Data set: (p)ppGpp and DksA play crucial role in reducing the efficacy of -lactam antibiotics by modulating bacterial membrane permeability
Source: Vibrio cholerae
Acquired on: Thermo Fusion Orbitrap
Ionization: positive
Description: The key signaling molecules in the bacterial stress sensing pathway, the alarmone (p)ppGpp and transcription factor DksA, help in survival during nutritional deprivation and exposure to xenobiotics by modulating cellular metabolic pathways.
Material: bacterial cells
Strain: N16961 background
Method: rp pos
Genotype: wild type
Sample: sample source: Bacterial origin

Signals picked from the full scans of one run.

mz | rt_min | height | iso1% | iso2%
461.1868 | 11.33 | 1.5e4 | - | -
749.5329 | 11.33 | 1.4e4 | - | -
965.6524 | 11.33 | 1.4e4 | - | -
738.8288 | 11.33 | 1.2e4 | - | -
383.3156 | 11.33 | 1.2e4 | - | -
408.3320 | 11.35 | 3.0e4 | - | -
299.2007 | 11.35 | 2.9e4 | - | -
735.1908 | 11.35 | 2.8e4 | - | -
750.2007 | 11.35 | 1.9e4 | - | -
751.1837 | 11.35 | 1.8e4 | 192 | -
333.3001 | 11.35 | 1.4e4 | - | -
551.5035 | 11.35 | 1.3e4 | - | -
427.1602 | 11.35 | 1.2e4 | - | -
619.5023 | 11.38 | 2.5e4 | - | -
730.5024 | 11.38 | 1.6e4 | - | -
449.3604 | 11.38 | 1.4e4 | - | -
610.5404 | 11.38 | 1.1e4 | - | -
549.2500 | 11.41 | 4.7e4 | - | -
555.2672 | 11.41 | 4.6e4 | - | -
278.2456 | 11.41 | 4.5e4 | - | -
356.3161 | 11.41 | 3.3e4 | - | -
351.2507 | 11.41 | 3.2e4 | - | -
728.4833 | 11.41 | 2.2e4 | - | -
285.2214 | 11.41 | 2.0e4 | - | -
617.5121 | 11.41 | 1.7e4 | - | -
944.3801 | 11.41 | 1.5e4 | - | -
720.8500 | 11.41 | 1.4e4 | - | -
366.3729 | 11.41 | 1.3e4 | - | -
422.2945 | 11.41 | 1.2e4 | - | -
980.6634 | 11.41 | 1.2e4 | - | -
966.1445 | 11.41 | 1.1e4 | - | -
537.5353 | 11.41 | 1.1e4 | - | -
921.9583 | 11.41 | 1.0e4 | - | -
724.4886 | 11.41 | 9.7e3 | - | -
118.0863 | 11.41 | 8.7e3 | - | -
434.3243 | 11.44 | 4.2e4 | - | -
675.5650 | 11.44 | 2.2e4 | - | -
120.9807 | 11.44 | 2.0e4 | - | -
581.9041 | 11.44 | 1.9e4 | - | -
753.1703 | 11.44 | 1.6e4 | - | -
366.3367 | 11.44 | 1.5e4 | - | -
684.2032 | 11.44 | 1.4e4 | - | -
663.5707 | 11.44 | 1.3e4 | - | -
275.2370 | 11.47 | 3.2e4 | - | -
734.8563 | 11.47 | 1.8e4 | - | -
723.8195 | 11.47 | 1.1e4 | - | -
344.2618 | 11.50 | 4.3e4 | - | -
547.4721 | 11.50 | 2.9e4 | - | -
358.3081 | 11.50 | 2.7e4 | - | -
353.2300 | 11.50 | 2.3e4 | - | -
519.4403 | 11.50 | 2.1e4 | - | -
676.4546 | 11.50 | 1.9e4 | - | -
469.3289 | 11.50 | 1.6e4 | - | -
332.2529 | 11.50 | 1.4e4 | - | -
638.5719 | 11.50 | 1.4e4 | - | -
649.5400 | 11.50 | 1.3e4 | - | -
921.6242 | 11.50 | 1.3e4 | - | -
693.5580 | 11.50 | 1.2e4 | - | -
669.5152 | 11.50 | 1.2e4 | - | -
738.1596 | 11.50 | 1.1e4 | 153 | -
203.1431 | 11.50 | 1.1e4 | - | -
368.4252 | 11.53 | 2.5e4 | - | -
720.5158 | 11.53 | 1.7e4 | - | -
610.1842 | 11.53 | 1.6e4 | 54 | -
343.1315 | 11.53 | 1.0e4 | - | -
508.5817 | 11.56 | 2.9e4 | 41 | -
705.4900 | 11.56 | 2.2e4 | - | -
471.8388 | 11.56 | 1.8e4 | - | -
628.5616 | 11.59 | 4.5e4 | - | -
480.5504 | 11.59 | 1.9e4 | - | -
175.9852 | 11.59 | 1.7e4 | - | -
410.0504 | 11.59 | 1.6e4 | - | -
407.3326 | 11.59 | 1.5e4 | - | -
449.8256 | 11.59 | 1.5e4 | - | -
313.1987 | 11.59 | 9.1e3 | - | -
685.4356 | 11.62 | 3.4e4 | 45 | -
645.4490 | 11.62 | 3.3e4 | 35 | -
399.3469 | 11.62 | 2.7e4 | - | -
421.3291 | 11.62 | 2.7e4 | - | -
656.4263 | 11.62 | 2.7e4 | - | -
495.4408 | 11.62 | 2.4e4 | - | -
615.4965 | 11.62 | 1.9e4 | - | -
643.5274 | 11.62 | 1.6e4 | - | -
267.0327 | 11.62 | 1.5e4 | - | -
136.9542 | 11.62 | 1.5e4 | - | -
121.0164 | 11.62 | 1.5e4 | - | -
699.4749 | 11.62 | 1.4e4 | - | -
589.4804 | 11.62 | 1.4e4 | - | -
667.4311 | 11.62 | 1.4e4 | - | -
591.4966 | 11.62 | 1.2e4 | - | -
179.0225 | 11.62 | 1.0e4 | - | -
741.4678 | 11.62 | 9.8e3 | - | -
674.4754 | 11.65 | 4.5e4 | 37 | -
690.5071 | 11.65 | 4.1e4 | 39 | -
499.2748 | 11.65 | 2.6e4 | - | -
336.6993 | 11.65 | 2.3e4 | - | -
689.4366 | 11.65 | 1.0e4 | - | -
331.2843 | 11.68 | 4.6e4 | - | -
304.2610 | 11.68 | 4.4e4 | - | -
645.5176 | 11.68 | 2.4e4 | 47 | -
163.0390 | 11.68 | 1.7e4 | - | -
382.3317 | 11.68 | 1.6e4 | - | -
364.7305 | 11.68 | 9.6e3 | - | -
475.2368 | 11.71 | 4.7e4 | - | -
287.2370 | 11.71 | 4.6e4 | - | -
552.3529 | 11.71 | 4.3e4 | - | -
717.4682 | 11.71 | 4.2e4 | 47 | -
168.9803 | 11.71 | 3.7e4 | - | -
134.9587 | 11.71 | 3.6e4 | - | -
429.2401 | 11.71 | 2.7e4 | - | -
354.3367 | 11.71 | 2.1e4 | - | -
436.3417 | 11.71 | 2.1e4 | - | -
477.2928 | 11.71 | 2.1e4 | - | -
102.0996 | 11.71 | 1.8e4 | - | -
478.3529 | 11.71 | 1.7e4 | - | -
175.0358 | 11.71 | 1.5e4 | - | -
154.9647 | 11.71 | 1.4e4 | - | -
665.5829 | 11.71 | 1.2e4 | - | -
548.4755 | 11.71 | 1.2e4 | - | -
739.4497 | 11.71 | 1.1e4 | - | -
106.9638 | 11.71 | 9.4e3 | - | -
281.2476 | 11.71 | 8.8e3 | - | -
712.5121 | 11.74 | 2.5e4 | 46 | -
628.4995 | 11.74 | 2.4e4 | - | -
247.2057 | 11.74 | 1.6e4 | - | -
319.1417 | 11.74 | 1.6e4 | - | -
379.2819 | 11.74 | 1.4e4 | - | -
728.4837 | 11.74 | 1.4e4 | - | -
388.3422 | 11.74 | 1.4e4 | - | -
317.1272 | 11.74 | 1.3e4 | - | -
250.1034 | 11.74 | 9.1e3 | - | -
540.4472 | 11.77 | 4.6e4 | 26 | -
369.2975 | 11.77 | 2.9e4 | - | -
695.4857 | 11.77 | 2.9e4 | 43 | -
584.4734 | 11.77 | 2.9e4 | - | -
545.4027 | 11.77 | 2.6e4 | - | -
589.4290 | 11.77 | 2.3e4 | - | -
80.9480 | 11.77 | 2.1e4 | - | -
479.3943 | 11.77 | 1.7e4 | - | -
194.9999 | 11.77 | 1.7e4 | - | -
672.5256 | 11.77 | 1.6e4 | - | -
325.2713 | 11.77 | 1.2e4 | - | -
233.0769 | 11.77 | 1.2e4 | - | -
143.9590 | 11.77 | 1.2e4 | - | -
496.4208 | 11.80 | 4.5e4 | - | -
452.3947 | 11.80 | 3.8e4 | - | -
501.3762 | 11.80 | 3.8e4 | - | -
413.3238 | 11.80 | 3.8e4 | - | -
152.9693 | 11.80 | 3.0e4 | - | -
408.3684 | 11.80 | 2.7e4 | - | -
150.0155 | 11.80 | 2.5e4 | - | -
105.0398 | 11.80 | 2.1e4 | - | -
415.1827 | 11.80 | 2.0e4 | - | -
391.3418 | 11.80 | 1.8e4 | - | -
435.3681 | 11.80 | 1.6e4 | - | -
733.4326 | 11.80 | 1.5e4 | - | -
523.4209 | 11.80 | 1.2e4 | - | -
779.4385 | 11.80 | 1.2e4 | - | -
121.9886 | 11.80 | 9.2e3 | - | -
207.0628 | 11.80 | 9.0e3 | - | -
775.4206 | 11.80 | 8.9e3 | - | -
765.4655 | 11.83 | 3.6e4 | 47 | -
372.7281 | 11.83 | 3.0e4 | 52 | -
151.0452 | 11.83 | 2.6e4 | - | -
277.0960 | 11.83 | 1.9e4 | - | -
88.9527 | 11.83 | 1.8e4 | - | -
422.2043 | 11.83 | 1.7e4 | - | -
805.4533 | 11.83 | 1.7e4 | - | -
144.9809 | 11.83 | 1.6e4 | - | -
525.3191 | 11.83 | 1.1e4 | - | -
81.0171 | 11.83 | 1.1e4 | - | -
358.7124 | 11.83 | 1.1e4 | - | -
216.1288 | 11.83 | 8.7e3 | - | -
255.0588 | 11.86 | 4.4e4 | - | -
71.9520 | 11.86 | 2.2e4 | - | -
158.0125 | 11.86 | 2.1e4 | - | -
214.1131 | 11.86 | 1.6e4 | - | -
137.0296 | 11.86 | 1.2e4 | - | -
102.0093 | 11.86 | 1.2e4 | - | -
827.4357 | 11.86 | 1.2e4 | - | -
107.0017 | 11.86 | 8.1e3 | - | -
144.9921 | 11.86 | 8.0e3 | - | -
442.3010 | 11.89 | 1.7e4 | - | -
121.0174 | 11.89 | 1.5e4 | - | -
219.0540 | 11.89 | 1.5e4 | - | -
302.1444 | 11.89 | 1.2e4 | - | -
401.1671 | 11.89 | 1.2e4 | - | -
467.4094 | 11.89 | 1.1e4 | 62 | -
185.0805 | 11.89 | 1.0e4 | - | -
352.2245 | 11.89 | 1.0e4 | - | -
144.1019 | 11.89 | 7.5e3 | - | -
88.9911 | 11.92 | 4.5e4 | - | -
136.0044 | 11.92 | 2.5e4 | - | -
180.9842 | 11.92 | 2.4e4 | - | -
478.3679 | 11.92 | 2.2e4 | 46 | -
206.1023 | 11.92 | 1.4e4 | - | -
246.9438 | 11.92 | 1.4e4 | - | -
118.9903 | 11.92 | 1.3e4 | - | -
203.0590 | 11.92 | 1.1e4 | - | -
220.9348 | 11.92 | 8.9e3 | - | -
232.9282 | 11.92 | 7.9e3 | - | -
341.2665 | 11.92 | 7.8e3 | - | -
165.0890 | 11.92 | 7.6e3 | - | -
82.9450 | 11.92 | 7.4e3 | - | -
117.1023 | 11.92 | 7.1e3 | - | -
141.0312 | 11.92 | 7.0e3 | - | -
120.9788 | 11.95 | 4.1e4 | - | -
285.1911 | 11.95 | 3.1e4 | - | -
103.0068 | 11.95 | 2.8e4 | - | -
359.2105 | 11.95 | 2.6e4 | - | -
140.0319 | 11.95 | 2.4e4 | - | -
301.1326 | 11.95 | 2.0e4 | - | -
153.0051 | 11.95 | 2.0e4 | - | -
345.1949 | 11.95 | 1.8e4 | - | -
134.0379 | 11.95 | 1.7e4 | - | -
118.9820 | 11.95 | 1.6e4 | - | -
197.0178 | 11.95 | 1.6e4 | - | -
455.7514 | 11.95 | 1.4e4 | - | -
217.0384 | 11.95 | 1.3e4 | - | -
103.0060 | 11.95 | 1.2e4 | - | -
163.9876 | 11.95 | 1.2e4 | - | -
247.0853 | 11.95 | 1.0e4 | - | -
117.9893 | 11.98 | 4.6e4 | - | -
144.9482 | 11.98 | 3.5e4 | - | -
70.9806 | 11.98 | 3.5e4 | - | -
174.9756 | 11.98 | 3.1e4 | - | -
177.0071 | 11.98 | 3.1e4 | - | -
398.2414 | 11.98 | 2.4e4 | - | -
167.0227 | 11.98 | 2.2e4 | - | -
342.0655 | 11.98 | 2.1e4 | - | -
138.9894 | 11.98 | 1.6e4 | - | -
162.9588 | 11.98 | 1.5e4 | - | -
252.9611 | 11.98 | 1.5e4 | - | -
135.9999 | 11.98 | 1.4e4 | - | -
107.9669 | 11.98 | 1.0e4 | - | -
198.0438 | 11.98 | 1.0e4 | - | -
212.0530 | 11.98 | 9.3e3 | - | -
238.9455 | 11.98 | 8.6e3 | - | -
226.1591 | 11.98 | 8.3e3 | - | -
230.9663 | 11.98 | 8.0e3 | - | -
164.9469 | 11.98 | 6.8e3 | - | -
158.9630 | 12.00 | 3.8e4 | - | -
302.1720 | 12.00 | 3.5e4 | - | -
160.9600 | 12.00 | 2.5e4 | - | -
341.8147 | 12.00 | 2.1e4 | - | -
153.0071 | 12.00 | 2.1e4 | - | -
256.0792 | 12.00 | 1.9e4 | - | -
236.9151 | 12.00 | 1.4e4 | - | -
152.9472 | 12.00 | 1.2e4 | - | -
224.9663 | 12.00 | 1.1e4 | - | -
371.1741 | 12.00 | 9.9e3 | - | -
325.1353 | 12.00 | 9.4e3 | - | -
452.2774 | 12.00 | 8.7e3 | - | -
311.2558 | 12.00 | 6.5e3 | - | -
174.9446 | 12.00 | 5.9e3 | - | -
181.0020 | 12.03 | 1.4e4 | - | -
241.2048 | 12.03 | 9.1e3 | - | -
315.1567 | 12.03 | 6.4e3 | - | -
317.1152 | 12.03 | 5.3e3 | - | -
142.9494 | 12.06 | 4.5e4 | 19 | -
376.2596 | 12.06 | 2.0e4 | 32 | -
143.9969 | 12.06 | 2.0e4 | - | -
185.0807 | 12.06 | 9.2e3 | - | -
198.0373 | 12.06 | 7.4e3 | - | -
139.0503 | 12.06 | 5.6e3 | - | -
113.0190 | 12.09 | 2.2e4 | - | -
176.9744 | 12.09 | 2.2e4 | - | -
255.1357 | 12.09 | 1.2e4 | - | -
173.0785 | 12.09 | 1.0e4 | - | -
142.0350 | 12.09 | 8.5e3 | - | -
394.3470 | 12.09 | 7.7e3 | - | -
213.1465 | 12.09 | 5.9e3 | - | -
313.2140 | 12.12 | 2.0e4 | - | -
237.1823 | 12.12 | 1.5e4 | - | -
325.1776 | 12.12 | 1.1e4 | - | -
128.1071 | 12.12 | 9.5e3 | - | -
179.1042 | 12.12 | 8.7e3 | - | -
271.1306 | 12.12 | 6.3e3 | - | -
299.1984 | 12.15 | 1.7e4 | - | -
457.2717 | 12.15 | 6.8e3 | - | -
143.9986 | 12.15 | 5.4e3 | - | -
479.1434 | 12.18 | 9.1e3 | - | -
393.2862 | 12.18 | 8.7e3 | - | -
171.1014 | 12.18 | 7.8e3 | - | -
225.1464 | 12.18 | 6.4e3 | - | -
255.1721 | 12.21 | 3.0e4 | - | -
298.9540 | 12.21 | 1.2e4 | - | -
193.1199 | 12.21 | 1.2e4 | - | -
306.2429 | 12.21 | 8.2e3 | - | -
137.0767 | 12.21 | 6.5e3 | - | -
280.0968 | 12.21 | 5.8e3 | - | -
219.0276 | 12.24 | 1.5e4 | - | -
159.9823 | 12.24 | 1.4e4 | - | -
213.0006 | 12.24 | 1.1e4 | - | -
234.9462 | 12.24 | 8.6e3 | - | -
239.0890 | 12.24 | 5.3e3 | - | -
139.0546 | 12.27 | 1.9e4 | - | -
141.0910 | 12.27 | 1.6e4 | - | -
175.9884 | 12.27 | 1.1e4 | - | -
241.2048 | 12.27 | 9.6e3 | - | -
187.0013 | 12.27 | 7.4e3 | - | -
265.2163 | 12.27 | 5.5e3 | - | -
313.1987 | 12.33 | 8.1e3 | - | -
136.1050 | 12.33 | 7.2e3 | - | -
151.0070 | 12.33 | 5.3e3 | - | -
135.0233 | 12.36 | 3.5e4 | - | -
205.0119 | 12.36 | 1.8e4 | - | -
151.0052 | 12.36 | 7.0e3 | - | -
173.9615 | 12.36 | 6.0e3 | - | -
172.1413 | 12.36 | 5.6e3 | - | -
149.9974 | 12.39 | 2.3e4 | - | -
217.0319 | 12.39 | 9.2e3 | - | -
208.1777 | 12.39 | 6.7e3 | - | -
231.0112 | 12.39 | 5.6e3 | - | -
594.1580 | 12.39 | 5.1e3 | - | -
536.1656 | 12.39 | 4.9e3 | - | -
82.9450 | 12.39 | 4.5e3 | - | -
150.0059 | 12.42 | 1.7e4 | - | -
88.9685 | 12.42 | 6.9e3 | - | -
217.1434 | 12.45 | 6.6e3 | - | -
185.0807 | 12.45 | 5.7e3 | - | -
107.0284 | 12.48 | 8.9e3 | - | -
151.9746 | 12.48 | 7.2e3 | - | -
428.3818 | 12.48 | 6.3e3 | - | -
137.0587 | 12.48 | 5.0e3 | - | -
334.1887 | 12.51 | 8.3e3 | - | -
129.0541 | 12.51 | 5.4e3 | - | -
141.0910 | 12.54 | 1.7e4 | - | -
115.0867 | 12.54 | 6.9e3 | - | -
318.1444 | 12.54 | 5.4e3 | - | -
241.2048 | 12.57 | 1.0e4 | - | -
203.1278 | 12.57 | 6.6e3 | - | -
223.0965 | 12.57 | 6.6e3 | - | -
127.9794 | 12.57 | 5.2e3 | - | -
129.0546 | 12.59 | 8.4e3 | - | -
218.1832 | 12.59 | 6.8e3 | - | -
145.0860 | 12.59 | 5.7e3 | - | -
197.1173 | 12.59 | 4.8e3 | - | -
477.1464 | 12.62 | 3.2e4 | 29 | -
165.0909 | 12.62 | 1.4e4 | - | -
241.1799 | 12.62 | 7.2e3 | - | -
206.0668 | 12.62 | 6.4e3 | - | -
115.0384 | 12.62 | 6.0e3 | - | -
251.2006 | 12.62 | 5.9e3 | - | -
207.1355 | 12.62 | 5.6e3 | - | -
179.1061 | 12.62 | 5.1e3 | - | -
226.0975 | 12.62 | 4.5e3 | - | -
383.1678 | 12.65 | 7.1e3 | - | -
158.0964 | 12.65 | 5.2e3 | - | -
270.2509 | 12.68 | 7.1e3 | - | -
175.1108 | 12.68 | 4.3e3 | - | -
479.1434 | 12.71 | 9.3e3 | - | -
185.0809 | 12.71 | 8.0e3 | - | -
153.0528 | 12.71 | 5.2e3 | - | -
237.1851 | 12.74 | 6.8e3 | - | -
195.0996 | 12.74 | 5.9e3 | - | -
183.1015 | 12.77 | 1.1e4 | - | -
116.0165 | 12.77 | 8.1e3 | - | -
136.1050 | 12.77 | 5.7e3 | - | -
243.1955 | 12.80 | 6.5e3 | - | -
177.1274 | 12.80 | 6.4e3 | - | -
231.1591 | 12.80 | 4.7e3 | - | -
236.2091 | 12.80 | 4.3e3 | - | -
279.2724 | 12.80 | 4.1e3 | - | -
284.9286 | 12.83 | 6.3e3 | - | -
179.1060 | 12.83 | 5.4e3 | - | -
225.1480 | 12.83 | 5.3e3 | - | -
173.0794 | 12.86 | 7.1e3 | - | -
164.1363 | 12.86 | 6.7e3 | - | -
301.2374 | 12.86 | 5.0e3 | - | -
181.0847 | 12.86 | 5.0e3 | - | -
215.2005 | 12.86 | 4.8e3 | - | -
372.1058 | 12.89 | 1.6e4 | - | -
183.1012 | 12.89 | 1.0e4 | - | -
280.0968 | 12.89 | 6.3e3 | - | -
115.0867 | 12.89 | 6.2e3 | - | -
117.0740 | 12.89 | 6.1e3 | - | -
171.0335 | 12.89 | 5.7e3 | - | -
178.0355 | 12.89 | 4.2e3 | - | -
173.0288 | 12.92 | 3.8e4 | - | -
119.0703 | 12.92 | 4.8e3 | - | -
469.0993 | 12.92 | 4.7e3 | - | -
110.0601 | 12.92 | 4.6e3 | - | -
226.1590 | 12.95 | 8.0e3 | - | -
117.9712 | 12.98 | 5.5e3 | - | -
207.2107 | 12.98 | 4.7e3 | - | -
161.9696 | 13.01 | 4.5e3 | - | -
141.0910 | 13.07 | 1.8e4 | - | -
165.0910 | 13.07 | 1.7e4 | - | -
521.1361 | 13.07 | 7.0e3 | - | -
175.0965 | 13.07 | 6.9e3 | - | -
172.0326 | 13.07 | 5.7e3 | - | -
85.0285 | 13.07 | 4.7e3 | - | -
88.9685 | 13.07 | 4.7e3 | - | -
141.0659 | 13.10 | 6.8e3 | - | -
183.1013 | 13.13 | 1.1e4 | - | -
173.0796 | 13.13 | 6.6e3 | - | -
594.1584 | 13.13 | 5.4e3 | - | -
218.2196 | 13.13 | 5.0e3 | - | -
201.1121 | 13.13 | 4.6e3 | - | -
